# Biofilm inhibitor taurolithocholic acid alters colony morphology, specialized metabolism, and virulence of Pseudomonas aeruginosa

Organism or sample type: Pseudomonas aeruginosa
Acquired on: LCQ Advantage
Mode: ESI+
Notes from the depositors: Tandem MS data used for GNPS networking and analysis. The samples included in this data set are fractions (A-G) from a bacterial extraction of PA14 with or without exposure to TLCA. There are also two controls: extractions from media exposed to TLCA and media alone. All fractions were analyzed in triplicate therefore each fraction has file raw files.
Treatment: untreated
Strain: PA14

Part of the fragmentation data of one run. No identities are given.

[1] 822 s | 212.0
{"MZ": [128.9, 148.2, 149.1, 149.8, 164.8, 176.7, 179.8, 192.9, 193.9, 194.9], "rel": [163, 331, 1000, 754, 315, 422, 228, 176, 215, 509]}

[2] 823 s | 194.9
{"MZ": [88.8, 121.1, 121.8, 147.9, 162.0, 162.9, 174.5, 177.0, 177.8, 180.7], "rel": [427, 140, 407, 112, 117, 242, 630, 566, 111, 1000]}

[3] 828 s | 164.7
{"MZ": [55.2, 102.8, 106.8, 117.6, 131.7, 132.9, 133.8, 149.5, 150.5, 164.5], "rel": [105, 204, 140, 104, 244, 277, 339, 760, 1000, 250]}

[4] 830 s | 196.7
{"MZ": [113.9, 146.5, 162.9, 163.7, 164.8, 176.8, 178.6, 179.5, 181.4, 182.5], "rel": [59, 75, 62, 1000, 111, 58, 397, 62, 542, 47]}

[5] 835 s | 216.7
{"MZ": [112.6, 126.6, 146.8, 148.6, 170.9, 172.0, 180.7, 187.9, 198.7, 210.1], "rel": [129, 88, 58, 229, 173, 111, 133, 72, 1000, 127]}

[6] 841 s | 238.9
{"MZ": [122.7, 162.1, 162.8, 170.2, 180.8, 192.7, 220.8, 221.8, 224.4, 238.5], "rel": [98, 47, 1000, 86, 124, 72, 209, 216, 48, 60]}

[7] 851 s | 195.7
{"MZ": [88.9, 132.9, 159.2, 162.9, 163.7, 167.0, 176.9, 178.9, 180.5, 181.4], "rel": [205, 97, 101, 533, 1000, 242, 431, 183, 215, 744]}

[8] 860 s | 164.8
{"MZ": [94.7, 106.8, 108.7, 124.8, 130.8, 131.8, 132.8, 136.6, 149.7, 150.6], "rel": [114, 510, 158, 227, 113, 194, 662, 217, 167, 1000]}

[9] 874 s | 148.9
{"MZ": [102.8, 115.9, 116.6, 130.9, 133.1, 134.6], "rel": [65, 81, 1000, 88, 118, 411]}

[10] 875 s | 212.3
{"MZ": [146.6, 147.8, 150.0, 176.5, 183.1, 194.9], "rel": [101, 107, 353, 52, 201, 1000]}

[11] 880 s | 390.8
{"MZ": [149.0, 166.8, 180.8, 236.4, 260.5, 278.7], "rel": [1000, 569, 44, 43, 155, 716]}

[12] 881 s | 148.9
{"MZ": [72.9, 86.7, 105.0, 116.7, 118.9, 120.8, 130.0, 134.4, 147.0, 148.7], "rel": [58, 57, 103, 1000, 44, 145, 55, 525, 40, 99]}
